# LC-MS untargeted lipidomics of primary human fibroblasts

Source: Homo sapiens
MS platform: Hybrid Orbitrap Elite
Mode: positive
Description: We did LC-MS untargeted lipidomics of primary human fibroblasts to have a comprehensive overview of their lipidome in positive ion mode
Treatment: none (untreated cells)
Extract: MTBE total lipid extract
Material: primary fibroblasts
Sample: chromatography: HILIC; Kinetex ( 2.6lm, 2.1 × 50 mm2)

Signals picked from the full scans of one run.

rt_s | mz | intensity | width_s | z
35 | 205.086 | 7.2e3 | 12 | -
35 | 448.350 | 6.9e3 | 13 | -
35 | 637.596 | 6.8e3 | 28 | -
35 | 472.399 | 6.6e3 | 6 | -
35 | 471.387 | 6.4e3 | 7 | -
35 | 476.321 | 4.8e3 | 5 | -
36 | 286.958 | 9.0e3 | 25 | -
36 | 287.084 | 7.8e3 | 16 | -
36 | 309.242 | 7.4e3 | 15 | -
36 | 593.598 | 6.1e3 | 11 | -
36 | 221.154 | 5.8e3 | 6 | -
36 | 367.284 | 5.1e3 | 8 | -
36 | 572.379 | 4.5e3 | 7 | -
36 | 283.175 | 3.9e3 | 7 | -
37 | 479.392 | 6.4e3 | 26 | -
37 | 393.291 | 6.1e3 | 6 | -
37 | 251.201 | 5.9e3 | 10 | -
37 | 363.172 | 5.7e3 | 7 | -
37 | 532.384 | 5.6e3 | 5 | -
37 | 288.253 | 5.6e3 | 7 | -
37 | 383.279 | 7.6e3 | 16 | -
37 | 570.436 | 7.3e3 | 31 | -
37 | 337.212 | 6.7e3 | 9 | -
37 | 357.264 | 6.6e3 | 15 | -
37 | 233.065 | 5.9e3 | 6 | -
38 | 231.067 | 1.2e4 | 5 | -
38 | 331.209 | 1.1e4 | 21 | -
38 | 363.293 | 1.1e4 | 5 | -
38 | 496.421 | 8.5e3 | 6 | -
38 | 304.300 | 8.1e3 | 14 | -
38 | 445.335 | 7.1e3 | 10 | -
38 | 640.615 | 6.4e3 | 13 | -
38 | 228.269 | 5.8e3 | 4 | -
38 | 614.484 | 4.7e3 | 7 | -
38 | 247.097 | 3.7e3 | 4 | -
39 | 516.389 | 7.1e3 | 12 | -
39 | 600.468 | 6.1e3 | 16 | -
39 | 385.295 | 3.9e3 | 3 | -
40 | 368.264 | 7.9e3 | 13 | -
40 | 544.384 | 6.7e3 | 26 | -
40 | 270.279 | 4.8e3 | 5 | -
42 | 906.848 | 9.7e3 | 3 | -
42 | 1573.432 | 9.6e3 | 3 | -
42 | 792.606 | 7.3e3 | 5 | -
43 | 355.070 | 1.1e4 | 4 | -
45 | 659.288 | 1.1e4 | 3 | -
45 | 688.609 | 1.1e4 | 3 | -
46 | 586.394 | 1.0e4 | 6 | -
46 | 447.273 | 1.0e4 | 3 | -
46 | 269.139 | 9.2e3 | 4 | -
46 | 670.327 | 1.2e4 | 3 | -
46 | 363.180 | 1.1e4 | 3 | -
46 | 362.218 | 8.9e3 | 3 | -
46 | 442.243 | 8.5e3 | 3 | -
47 | 303.196 | 1.1e4 | 4 | -
48 | 307.227 | 1.1e4 | 5 | -
48 | 305.211 | 9.3e3 | 4 | -
48 | 484.363 | 9.1e3 | 4 | -
48 | 600.468 | 6.0e3 | 14 | -
49 | 578.514 | 1.2e4 | 4 | -
49 | 219.174 | 1.1e4 | 7 | -
49 | 279.196 | 1.1e4 | 5 | -
49 | 327.253 | 1.1e4 | 4 | -
49 | 320.316 | 1.1e4 | 3 | -
49 | 283.191 | 7.6e3 | 10 | -
49 | 408.788 | 7.1e3 | 5 | -
49 | 340.248 | 6.6e3 | 6 | -
49 | 247.169 | 5.4e3 | 7 | -
50 | 322.295 | 9.1e3 | 3 | -
50 | 311.222 | 9.1e3 | 11 | -
50 | 207.138 | 8.8e3 | 10 | -
50 | 225.149 | 8.0e3 | 7 | -
51 | 342.264 | 8.8e3 | 11 | -
51 | 334.214 | 6.5e3 | 6 | -
51 | 366.285 | 5.8e3 | 5 | -
51 | 273.258 | 5.7e3 | 7 | -
51 | 291.217 | 1.2e4 | 11 | -
51 | 623.572 | 1.2e4 | 6 | -
51 | 411.394 | 1.0e4 | 6 | -
51 | 306.279 | 1.0e4 | 12 | -
51 | 262.253 | 9.9e3 | 12 | -
51 | 958.706 | 9.1e3 | 5 | -
51 | 238.217 | 8.5e3 | 8 | -
51 | 368.264 | 8.4e3 | 8 | -
51 | 223.169 | 7.3e3 | 13 | -
51 | 224.165 | 6.8e3 | 6 | -
51 | 316.248 | 6.1e3 | 7 | -
51 | 616.511 | 6.0e3 | 5 | -
51 | 346.186 | 5.4e3 | 5 | -
52 | 396.332 | 1.2e4 | 22 | -
52 | 251.164 | 1.1e4 | 9 | -
52 | 381.348 | 1.1e4 | 7 | -
52 | 281.262 | 9.6e3 | 6 | -
52 | 302.233 | 8.7e3 | 6 | -
52 | 254.212 | 8.4e3 | 9 | -
52 | 207.175 | 8.0e3 | 8 | -
52 | 259.206 | 7.8e3 | 12 | -
52 | 338.254 | 7.2e3 | 8 | -
52 | 326.269 | 6.1e3 | 4 | -
52 | 311.129 | 5.6e3 | 7 | -
53 | 617.523 | 1.2e4 | 7 | -
53 | 218.154 | 1.1e4 | 7 | -
53 | 577.530 | 9.8e3 | 7 | -
53 | 256.227 | 9.4e3 | 4 | -
53 | 323.258 | 9.1e3 | 13 | -
53 | 298.263 | 8.0e3 | 7 | -
53 | 251.201 | 7.3e3 | 16 | -
53 | 314.233 | 6.8e3 | 11 | -
53 | 265.165 | 6.1e3 | 6 | -
53 | 263.233 | 5.6e3 | 6 | -
53 | 322.201 | 5.5e3 | 7 | -
54 | 281.263 | 1.0e4 | 7 | -
54 | 242.212 | 9.4e3 | 9 | -
54 | 231.067 | 9.2e3 | 9 | -
54 | 369.311 | 7.7e3 | 11 | -
54 | 281.261 | 7.6e3 | 8 | -
54 | 496.421 | 7.3e3 | 17 | -
54 | 960.721 | 7.0e3 | 7 | -
54 | 331.209 | 6.6e3 | 5 | -
54 | 631.502 | 5.2e3 | 5 | -
54 | 353.316 | 4.4e3 | 5 | -
55 | 397.342 | 1.0e4 | 13 | -
55 | 329.316 | 8.8e3 | 5 | -
55 | 265.216 | 5.7e3 | 7 | -
56 | 367.332 | 1.2e4 | 8 | -
56 | 350.230 | 1.2e4 | 8 | -
56 | 332.220 | 1.1e4 | 6 | -
56 | 468.389 | 1.1e4 | 24 | -
56 | 279.217 | 8.6e3 | 9 | -
56 | 255.251 | 7.4e3 | 9 | -
56 | 268.191 | 7.2e3 | 9 | -
56 | 249.185 | 5.8e3 | 9 | -
56 | 276.269 | 5.4e3 | 11 | -
56 | 345.275 | 5.0e3 | 7 | -
56 | 301.285 | 5.0e3 | 8 | -
56 | 636.577 | 1.1e4 | 5 | -
56 | 417.369 | 8.7e3 | 11 | -
56 | 326.378 | 8.5e3 | 13 | -
56 | 751.052 | 7.1e3 | 7 | -
56 | 315.301 | 6.8e3 | 8 | -
56 | 400.353 | 5.1e3 | 7 | -
57 | 290.212 | 1.2e4 | 19 | -
57 | 403.353 | 1.2e4 | 12 | -
57 | 356.291 | 7.8e3 | 7 | -
57 | 384.286 | 7.1e3 | 9 | -
57 | 398.338 | 5.4e3 | 8 | -
57 | 208.154 | 4.7e3 | 4 | -
58 | 206.243 | 1.1e4 | 6 | -
58 | 371.290 | 1.1e4 | 12 | -
58 | 388.361 | 9.7e3 | 12 | -
58 | 363.293 | 8.3e3 | 15 | -
58 | 417.332 | 6.1e3 | 11 | -
58 | 337.254 | 6.0e3 | 8 | -
59 | 236.186 | 9.3e3 | 6 | -
59 | 291.196 | 9.0e3 | 16 | -
59 | 415.389 | 8.1e3 | 11 | -
59 | 637.552 | 6.5e3 | 8 | -
59 | 612.181 | 6.1e3 | 7 | -
59 | 428.373 | 6.0e3 | 7 | -
60 | 296.230 | 8.0e3 | 13 | -
60 | 236.164 | 6.3e3 | 9 | -
60 | 413.362 | 5.6e3 | 7 | -
60 | 431.348 | 4.7e3 | 6 | -
60 | 446.311 | 4.1e3 | 8 | -
60 | 254.175 | 1.1e4 | 7 | -
60 | 273.254 | 1.1e4 | 10 | -
60 | 313.237 | 1.1e4 | 29 | -
60 | 389.301 | 1.0e4 | 7 | -
60 | 371.310 | 9.2e3 | 11 | -
60 | 374.290 | 8.1e3 | 21 | -
60 | 440.358 | 7.5e3 | 26 | -
60 | 240.160 | 7.4e3 | 7 | -
60 | 400.361 | 7.2e3 | 12 | -
60 | 352.246 | 7.0e3 | 13 | -
60 | 425.363 | 6.6e3 | 18 | -
60 | 472.327 | 6.6e3 | 14 | -
60 | 808.739 | 6.0e3 | 4 | -
60 | 637.596 | 5.7e3 | 6 | -
60 | 547.399 | 5.2e3 | 7 | -
60 | 502.337 | 5.0e3 | 6 | -
60 | 378.330 | 4.3e3 | 5 | -
61 | 386.346 | 1.1e4 | 12 | -
61 | 346.259 | 1.1e4 | 14 | -
61 | 242.175 | 1.0e4 | 9 | -
61 | 286.958 | 1.0e4 | 20 | -
61 | 477.368 | 9.0e3 | 7 | -
61 | 363.293 | 9.0e3 | 6 | -
61 | 810.755 | 7.8e3 | 12 | -
61 | 342.228 | 6.9e3 | 21 | -
61 | 256.191 | 6.8e3 | 8 | -
61 | 542.405 | 6.3e3 | 6 | -
61 | 294.264 | 5.3e3 | 7 | -
61 | 338.233 | 4.7e3 | 6 | -
62 | 322.259 | 9.2e3 | 11 | -
62 | 468.368 | 8.5e3 | 6 | -
62 | 357.264 | 8.3e3 | 12 | -
62 | 387.285 | 7.5e3 | 7 | -
62 | 306.206 | 6.7e3 | 15 | -
62 | 266.196 | 6.4e3 | 7 | -
62 | 282.228 | 5.7e3 | 7 | -
